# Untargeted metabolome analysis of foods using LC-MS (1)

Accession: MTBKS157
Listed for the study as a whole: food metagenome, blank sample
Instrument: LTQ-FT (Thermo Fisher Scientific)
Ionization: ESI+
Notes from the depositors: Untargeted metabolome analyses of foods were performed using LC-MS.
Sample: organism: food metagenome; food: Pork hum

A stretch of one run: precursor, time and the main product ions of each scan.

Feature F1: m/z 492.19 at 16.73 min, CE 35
m/z        I(rel)
---------------------
147.98     1.00
183.09     0.05
305.10     0.06
306.36     0.03
330.26     0.14
344.70     0.06
348.19     0.03
367.24     0.14
369.49     0.03
373.11     0.04
373.77     0.04
383.78     0.04
386.16     0.06
387.02     0.06
394.28     0.04
455.95     0.09
457.08     0.04
474.10     0.15

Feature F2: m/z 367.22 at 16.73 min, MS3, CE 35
m/z        I(rel)
---------------------
185.04     0.02
189.09     0.01
205.00     1.00
206.23     0.04

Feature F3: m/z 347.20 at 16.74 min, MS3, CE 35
m/z        I(rel)
---------------------
185.00     1.00
195.59     0.30
202.97     0.38

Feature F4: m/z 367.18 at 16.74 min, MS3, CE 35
m/z        I(rel)
---------------------
205.11     1.00

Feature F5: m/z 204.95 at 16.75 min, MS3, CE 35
m/z        I(rel)
---------------------
157.09     1.00

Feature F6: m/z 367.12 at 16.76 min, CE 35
m/z        I(rel)
---------------------
204.97     1.00
247.06     0.01
309.45     0.01

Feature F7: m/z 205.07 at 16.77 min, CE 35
m/z        I(rel)
---------------------
148.95     0.31
158.82     0.12
168.69     0.36
176.91     0.50
187.09     1.00

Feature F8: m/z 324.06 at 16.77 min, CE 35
m/z        I(rel)
---------------------
111.96     0.07
212.14     0.01
268.14     1.00
315.16     0.01

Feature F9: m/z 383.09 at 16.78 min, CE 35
m/z        I(rel)
---------------------
182.97     0.14
205.09     1.00
227.06     0.28
266.96     0.60
270.18     0.48
285.16     0.83
292.11     0.57
303.07     0.57
322.93     0.28
335.22     0.20
347.33     0.38
365.14     0.39

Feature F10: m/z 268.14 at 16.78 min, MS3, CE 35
m/z        I(rel)
---------------------
121.16     0.02
212.14     1.00
252.20     0.06

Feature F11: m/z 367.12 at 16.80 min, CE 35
m/z        I(rel)
---------------------
205.11     1.00
206.19     0.01

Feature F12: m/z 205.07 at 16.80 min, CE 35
m/z        I(rel)
---------------------
71.83      0.14
101.74     0.08
117.31     0.15
158.71     0.46
169.19     0.20
173.06     0.71
186.92     0.28
188.06     1.00
